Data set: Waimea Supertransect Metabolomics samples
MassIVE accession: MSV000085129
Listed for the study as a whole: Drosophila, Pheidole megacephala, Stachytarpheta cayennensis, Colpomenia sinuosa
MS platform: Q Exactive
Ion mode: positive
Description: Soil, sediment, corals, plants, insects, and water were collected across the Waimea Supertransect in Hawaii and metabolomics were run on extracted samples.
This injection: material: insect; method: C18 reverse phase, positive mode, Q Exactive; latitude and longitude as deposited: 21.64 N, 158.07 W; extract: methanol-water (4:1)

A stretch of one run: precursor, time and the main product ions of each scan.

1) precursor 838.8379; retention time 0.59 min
90.9771;43
158.9640;57
226.9514;100
362.9269;17
430.9137;9

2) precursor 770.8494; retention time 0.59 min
90.9772;56
158.9639;54
226.9513;100
362.9270;13
430.9122;8

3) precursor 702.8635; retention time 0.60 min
90.9771;55
158.9640;72
198.0160;5
226.9285;5
226.9513;100
362.9267;13

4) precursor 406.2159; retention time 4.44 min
95.0610;10
127.0325;30
187.0324;7
209.0998;12
218.1538;13
231.0218;4
275.1218;7
285.1414;68
303.1522;100
310.2953;5
329.1311;83
362.2256;87
406.2200;13

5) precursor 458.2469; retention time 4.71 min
127.0326;11
355.1833;51
414.2570;100
458.2477;11

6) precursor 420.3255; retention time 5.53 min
91.0548;9
129.0697;3
192.1382;25
262.2161;85
420.3256;100

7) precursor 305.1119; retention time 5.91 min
90.9768;5
101.1167;5
118.9719;11
305.1119;100

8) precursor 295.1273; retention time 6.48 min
90.9771;69
93.0701;5
105.0705;3
107.0857;3
118.9718;6
151.1122;3
158.9641;29
226.9508;4
295.1276;100

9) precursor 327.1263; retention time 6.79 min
81.0705;7
105.0016;14
116.9779;5
123.0119;12
231.2034;6
243.0686;7
245.0512;7
269.1228;9
271.1369;21
287.1313;6
327.1267;100

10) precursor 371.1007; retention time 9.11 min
91.0579;58
96.8811;4
114.0736;9
149.0456;5
268.9780;35
285.0092;100
299.0607;5
355.0694;39

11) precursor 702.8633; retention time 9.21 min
90.9771;54
158.9640;67
226.9512;100
294.9377;4
362.9269;10

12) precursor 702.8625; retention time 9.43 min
90.9771;59
158.9641;61
226.9514;100
310.2940;5
362.9253;13

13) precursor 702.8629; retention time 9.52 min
90.9771;52
158.9640;60
226.9512;100
362.9258;13

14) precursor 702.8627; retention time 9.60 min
90.9771;57
158.9640;72
226.9513;100
362.9260;11

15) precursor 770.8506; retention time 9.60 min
90.9770;54
158.9639;63
226.9512;100
362.9256;14
430.9148;6

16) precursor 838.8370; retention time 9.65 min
90.9772;49
158.9641;61
226.9513;100
362.9264;14
430.9138;7

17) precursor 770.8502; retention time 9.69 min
90.9771;57
158.9641;67
226.9513;100
362.9246;13
430.9137;4

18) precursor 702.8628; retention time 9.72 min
90.9771;51
158.9639;67
226.9512;100
362.9254;16

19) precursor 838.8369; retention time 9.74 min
90.9771;44
158.9640;67
226.9512;100
362.9266;16
430.9132;8

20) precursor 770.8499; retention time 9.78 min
90.9771;54
158.9640;68
226.9514;100
362.9264;13
430.9139;6

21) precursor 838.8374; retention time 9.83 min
90.9771;53
158.9639;70
226.9514;100
362.9254;15
430.9140;11

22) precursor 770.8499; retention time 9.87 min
90.9771;63
158.9640;74
226.9513;100
362.9266;13
430.9126;4

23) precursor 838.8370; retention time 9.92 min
90.9771;49
158.9640;58
226.9512;100
362.9251;17
430.9121;8

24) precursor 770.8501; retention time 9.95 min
90.9771;50
158.9640;67
226.9513;100
362.9247;14
430.9150;5

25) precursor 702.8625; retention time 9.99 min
90.9771;59
158.9640;68
226.9513;100
362.9253;12

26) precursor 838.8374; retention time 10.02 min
90.9771;56
158.9640;73
226.9513;100
362.9257;20
430.9133;10

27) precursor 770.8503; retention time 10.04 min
90.9771;51
158.9640;65
226.9512;100
362.9261;13
430.9140;5

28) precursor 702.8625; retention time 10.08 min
90.9771;57
158.9640;66
226.9513;100
362.9256;14

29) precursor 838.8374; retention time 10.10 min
90.9771;53
158.9640;71
226.9513;100
362.9252;17
430.9137;9

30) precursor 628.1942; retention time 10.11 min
91.0578;26
114.0736;5
149.0449;10
167.0551;7
223.0634;53
225.0427;28
227.0219;8
268.9778;15
281.0511;12
285.0094;54
299.0612;34
355.0695;100
359.0282;18
371.1007;20
429.0884;7

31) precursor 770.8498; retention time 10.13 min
90.9771;50
158.9640;66
226.9513;100
362.9257;15
430.9126;5

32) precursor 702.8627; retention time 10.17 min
90.9771;55
158.9640;65
226.9513;100
362.9259;11

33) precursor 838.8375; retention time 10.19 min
90.9771;40
158.9640;62
226.9513;100
362.9262;16
430.9138;7

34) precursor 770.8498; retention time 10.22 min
90.9771;56
158.9640;64
226.9513;100
362.9266;12
430.9128;5

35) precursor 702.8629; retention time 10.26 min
90.9771;54
158.9639;67
226.9513;100
362.9261;13

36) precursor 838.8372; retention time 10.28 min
90.9772;46
158.9640;66
226.9513;100
362.9256;15
430.9119;9

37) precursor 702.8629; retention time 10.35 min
90.9771;56
158.9640;70
226.9514;100
362.9262;13

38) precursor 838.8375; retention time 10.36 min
90.9771;48
158.9640;71
226.9513;100
362.9266;15
430.9139;10

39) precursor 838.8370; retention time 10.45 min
90.9771;43
158.9640;62
226.9512;100
362.9266;17
430.9127;9

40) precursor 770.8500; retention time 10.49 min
90.9771;50
158.9640;64
226.9512;100
362.9261;15
430.9142;4

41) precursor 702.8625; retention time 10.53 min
90.9771;51
158.9640;65
226.9513;100
362.9259;15

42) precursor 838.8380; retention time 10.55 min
90.9771;46
158.9641;72
226.9514;100
294.9401;5
362.9253;18
430.9109;10

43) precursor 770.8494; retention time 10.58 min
90.9771;55
158.9640;67
226.9512;100
362.9254;11
430.9129;7

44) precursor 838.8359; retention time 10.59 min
90.9771;46
158.9640;68
226.9512;100
362.9259;18
430.9125;12

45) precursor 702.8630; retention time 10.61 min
90.9771;57
158.9640;68
226.9513;100
362.9262;13

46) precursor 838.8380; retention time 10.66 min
90.9772;53
158.9639;69
226.9286;5
226.9514;100
362.9254;18
430.9112;7

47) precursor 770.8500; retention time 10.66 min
90.9771;51
158.9640;60
226.9514;100
362.9257;14

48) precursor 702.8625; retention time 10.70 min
90.9771;54
158.9639;65
226.9513;100
362.9254;12

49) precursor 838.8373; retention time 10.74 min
90.9771;46
158.9640;67
226.9512;100
294.9388;4
362.9275;13
430.9144;10

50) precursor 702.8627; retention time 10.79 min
90.9771;49
158.9640;63
226.9513;100
362.9257;10

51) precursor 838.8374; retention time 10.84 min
90.9771;46
158.9641;64
226.9514;100
362.9288;13
430.9174;6

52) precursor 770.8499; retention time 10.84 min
90.9771;51
158.9640;67
226.9514;100
362.9251;16
430.9120;5

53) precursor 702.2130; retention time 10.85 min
90.9771;10
91.0578;35
149.0448;21
158.9639;14
167.0552;18
223.0634;51
225.0427;31
226.9513;22
227.0219;9
268.9779;15
281.0511;17
285.0093;64
299.0613;56
341.0173;12
355.0694;100
359.0280;48
371.1009;18
429.0887;21

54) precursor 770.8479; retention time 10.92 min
90.9771;50
158.9640;66
226.9513;100
362.9257;13
430.9132;6

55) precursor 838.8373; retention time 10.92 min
90.9771;59
112.8474;4
158.9639;75
226.9515;100
362.9264;13
408.0764;5
430.9157;8
450.0907;6
478.2913;5

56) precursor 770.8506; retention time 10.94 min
90.9771;59
158.9639;71
226.9512;100
362.9268;10

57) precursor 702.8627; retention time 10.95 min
90.9771;53
158.9640;70
226.9512;100
362.9258;11

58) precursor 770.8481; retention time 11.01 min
90.9770;54
158.9640;73
226.9512;100
310.2863;4
362.9274;19
430.9128;6
487.9917;4

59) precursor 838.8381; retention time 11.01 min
90.9771;52
120.8577;6
121.0033;5
158.9640;79
215.9704;5
226.9515;100
362.9270;16
430.9168;7

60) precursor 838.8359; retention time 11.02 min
90.9772;43
148.8501;4
158.9640;62
226.9515;100
294.9409;6
307.1124;5
362.9269;18
430.9124;7
455.0335;5
515.0915;5
553.4478;6
775.5664;6

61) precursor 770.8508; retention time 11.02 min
90.9771;48
158.9640;55
207.0357;4
226.9514;100
362.9255;12
430.9137;7

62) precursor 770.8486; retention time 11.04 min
90.9771;57
158.9640;74
226.9514;100
362.9250;17
430.9140;4
540.3004;4
563.4517;5

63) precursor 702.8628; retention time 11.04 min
90.9771;56
158.9640;68
226.9513;100
362.9244;14

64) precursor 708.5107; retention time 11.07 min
327.0778;22
383.1401;27
439.2030;44
495.2650;100
551.3282;57
607.2988;4
607.3909;46
663.4526;29

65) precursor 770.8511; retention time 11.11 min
90.9771;53
158.9640;66
226.9512;100
310.2703;5
362.9260;12
430.9140;6
742.4913;4

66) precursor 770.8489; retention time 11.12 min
90.9771;54
96.9320;4
158.9640;67
226.9514;100
362.9281;13
430.9115;5

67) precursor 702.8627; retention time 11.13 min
90.9771;54
158.9641;64
226.9513;100
362.9252;14

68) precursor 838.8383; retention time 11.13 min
90.9771;53
158.9640;62
215.1531;5
224.1523;5
226.9511;100
362.9259;12
430.9151;11
455.7672;6
620.8560;7

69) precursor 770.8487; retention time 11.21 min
90.9771;57
158.9641;70
226.9515;100
362.9250;18

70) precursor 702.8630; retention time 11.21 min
90.9771;58
158.9640;70
226.9514;100
362.9245;13

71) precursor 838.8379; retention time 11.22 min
90.9771;52
158.9641;78
179.2029;5
226.9512;100
310.2995;6
362.9253;19
430.9146;14
743.6404;5
752.3899;5

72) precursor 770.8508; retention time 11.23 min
90.9772;47
158.9639;64
226.9514;100
362.9266;14
430.9135;6

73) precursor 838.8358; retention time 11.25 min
90.9771;51
158.9639;57
226.9512;100
226.9726;7
352.8646;4
362.9271;15
430.9130;10
485.6971;4
516.6611;4
749.7365;5

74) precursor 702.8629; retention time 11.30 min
90.9771;54
158.9640;66
226.9513;100
362.9263;11
